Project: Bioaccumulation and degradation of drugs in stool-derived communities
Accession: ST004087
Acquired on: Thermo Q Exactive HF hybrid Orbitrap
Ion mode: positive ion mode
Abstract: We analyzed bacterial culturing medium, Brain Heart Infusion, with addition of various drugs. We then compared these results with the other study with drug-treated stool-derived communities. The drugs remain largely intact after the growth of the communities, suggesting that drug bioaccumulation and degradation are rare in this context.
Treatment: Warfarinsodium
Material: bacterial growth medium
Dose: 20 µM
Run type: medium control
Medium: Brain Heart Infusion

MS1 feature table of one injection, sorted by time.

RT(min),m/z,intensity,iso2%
2.62,505.2151,5.9e5,-
2.62,176.1041,5.8e5,-
2.62,288.1191,5.5e5,-
2.62,435.2715,5.3e5,-
2.62,472.2767,4.6e5,-
2.62,122.0813,3.9e5,-
2.63,276.1555,4.1e6,-
2.63,856.4413,4.1e6,15
2.63,312.1111,2.6e6,-
2.63,247.1402,2.4e6,-
2.63,763.9136,1.5e6,-
2.63,761.4372,1.2e6,-
2.63,336.1588,1.1e6,-
2.63,521.2818,1.1e6,-
2.63,408.1982,1.0e6,-
2.63,285.1445,1.0e6,-
2.63,256.1292,7.5e5,-
2.63,878.4226,7.4e5,-
2.63,273.1446,5.7e5,-
2.63,513.3034,5.3e5,-
2.63,253.1124,4.9e5,-
2.63,272.1243,4.9e5,-
2.63,376.1537,4.4e5,-
2.63,148.0604,4.3e5,-
2.63,663.3834,4.3e5,-
2.63,356.1923,4.2e5,-
2.63,391.2190,4.0e5,-
2.63,272.1354,3.9e5,-
2.63,360.1400,3.9e5,-
2.63,367.1698,3.7e5,-
2.64,290.1711,4.9e6,-
2.64,303.1453,4.3e6,-
2.64,279.1374,4.2e6,-
2.64,277.0853,3.5e6,-
2.64,578.2851,2.8e6,-
2.64,280.0905,1.4e6,-
2.64,393.2495,7.8e5,-
2.64,265.1217,6.9e5,-
2.64,534.2587,5.9e5,-
2.64,145.0972,5.5e5,-
2.64,329.1457,5.4e5,-
2.64,484.3245,5.3e5,-
2.64,600.2674,5.2e5,-
2.64,331.1614,4.5e5,-
2.64,342.1556,4.4e5,-
2.64,444.2091,4.1e5,-
2.64,294.1007,3.8e5,-
2.64,498.2923,3.6e5,-
2.64,626.8686,3.4e5,-
2.64,239.1502,1.1e6,-
2.64,171.0765,9.5e5,-
2.64,341.1820,7.0e5,-
2.64,241.0817,6.6e5,-
2.64,400.1982,6.0e5,-
2.64,228.0979,5.0e5,-
2.64,849.4304,4.7e5,-
2.64,535.2519,4.4e5,-
2.64,171.1129,4.3e5,-
2.65,239.1026,4.0e6,-
2.65,237.0904,4.0e6,-
2.65,366.2137,3.2e6,-
2.65,504.2463,1.8e6,-
2.65,337.6792,1.7e6,-
2.65,84.0812,1.3e6,-
2.65,447.2274,1.1e6,-
2.65,433.1930,1.0e6,-
2.65,104.5818,8.6e5,-
2.65,74.9268,8.3e5,-
2.65,519.3140,7.5e5,-
2.65,403.2187,7.2e5,-
2.65,385.0733,5.7e5,-
2.65,500.2712,5.1e5,-
2.65,340.1982,4.9e5,-
2.65,211.1053,4.6e5,-
2.65,126.0915,4.6e5,-
2.65,687.4032,4.6e5,-
2.65,74.9282,4.4e5,-
2.65,107.0610,4.2e5,-
2.65,355.1613,4.1e5,-
2.65,320.1242,4.0e5,-
2.65,204.0867,3.9e5,-
2.65,465.2010,3.8e5,-
2.65,168.5850,3.5e5,-
2.65,543.3148,3.4e5,-
2.65,440.2506,4.6e6,-
2.65,130.0864,3.2e6,-
2.65,112.0760,2.5e6,-
2.65,347.1562,2.0e6,-
2.65,130.0500,1.8e6,-
2.65,158.0812,1.8e6,-
2.65,528.2659,1.7e6,-
2.65,436.2165,1.6e6,-
2.65,559.3202,1.6e6,-
2.65,391.2304,1.4e6,-
2.65,198.0733,1.2e6,-
2.65,310.1673,1.1e6,-
2.65,194.1652,1.1e6,-
2.65,259.1288,9.9e5,-
2.65,216.0979,9.0e5,-
2.65,147.0764,8.2e5,-
2.65,227.1007,7.4e5,-
2.65,435.2452,7.3e5,-
2.65,445.2295,7.2e5,-
2.65,852.4971,6.5e5,-
2.65,114.0664,5.9e5,-
2.65,65.0395,5.5e5,-
2.65,114.1028,5.4e5,-
2.65,318.1300,5.3e5,-
2.65,389.1783,5.2e5,-
2.65,433.2294,5.1e5,-
2.65,265.0583,5.1e5,-
2.65,177.0886,4.6e5,-
2.65,812.4519,4.5e5,-
2.65,466.2067,4.4e5,-
2.65,202.1226,4.4e5,-
2.65,159.1129,4.3e5,-
2.65,350.1745,4.2e5,-
2.65,186.1489,3.7e5,-
2.66,331.1976,3.6e6,-
2.66,619.3275,2.2e6,-
2.66,133.0739,1.8e6,-
2.66,350.1382,1.3e6,-
2.66,374.1383,1.1e6,-
2.66,254.1863,8.9e5,-
2.66,234.1449,8.6e5,-
2.66,314.1711,7.5e5,-
2.66,300.1668,7.1e5,-
2.66,277.1589,6.4e5,-
2.66,547.2515,6.3e5,-
2.66,129.0548,5.3e5,-
2.66,272.1718,4.2e5,-
2.67,267.1088,4.4e6,-
2.67,198.0874,4.0e6,-
2.67,248.1323,3.6e6,-
2.67,359.2653,3.4e6,-
2.67,264.1013,1.8e6,-
2.67,458.2607,1.4e6,-
2.67,91.0524,1.3e6,-
2.67,131.0817,9.0e5,-
2.67,215.1026,8.3e5,-
2.67,342.2136,8.1e5,-
2.67,164.0918,7.4e5,-
2.67,254.1112,6.1e5,-
2.67,90.2952,5.7e5,-
2.67,464.2145,5.5e5,-
2.67,773.4294,4.3e5,-
2.67,402.2349,4.1e5,-
2.67,69.8116,3.8e5,-
2.67,797.9469,3.4e5,-
2.67,575.2825,4.2e6,13
2.67,373.2809,2.9e6,-
2.67,279.1010,2.8e6,-
2.67,527.2464,2.7e6,-
2.67,281.1132,2.5e6,-
2.67,465.2821,1.8e6,-
2.67,366.1636,1.6e6,-
2.67,401.2031,1.6e6,-
2.67,195.1128,7.5e5,-
2.67,531.2776,7.0e5,-
2.67,687.3553,7.0e5,-
2.67,275.1238,6.6e5,-
2.67,767.3567,6.5e5,-
2.67,407.2654,6.3e5,-
2.67,590.3026,6.1e5,-
2.67,412.1830,5.3e5,-
2.67,86.0444,5.2e5,-
2.67,423.2349,4.0e5,-
2.67,293.1608,3.9e5,-
2.67,110.0603,3.9e5,-
2.68,306.1659,4.2e6,-
2.68,244.1293,4.1e6,-
2.68,157.0608,2.1e6,-
2.68,562.2539,2.0e6,-
2.68,233.1498,1.4e6,-
2.68,262.1287,1.3e6,-
2.68,546.2768,1.3e6,-
2.68,230.1136,1.2e6,-
2.68,333.1403,1.1e6,-
2.68,133.0608,1.0e6,-
2.68,325.1489,9.0e5,-
2.68,527.2814,8.7e5,-
2.68,488.2718,8.1e5,-
2.68,340.1497,8.1e5,-
2.68,589.3188,6.4e5,-
2.68,498.3395,5.7e5,-
2.68,370.2086,5.2e5,-
2.68,242.1136,4.2e5,-
2.69,268.1269,1.4e6,-
2.69,271.1288,1.4e6,-
2.69,388.1352,8.9e5,-
2.69,319.1696,8.9e5,-
2.69,382.2448,8.0e5,-
2.69,491.2829,6.2e5,-
2.69,499.2876,5.5e5,-
2.69,565.2615,5.3e5,-
2.69,519.2533,4.4e5,-
2.69,245.0973,4.3e5,-
2.69,857.4240,3.8e5,-
2.69,660.3555,3.4e5,-
2.69,314.1468,3.4e5,-
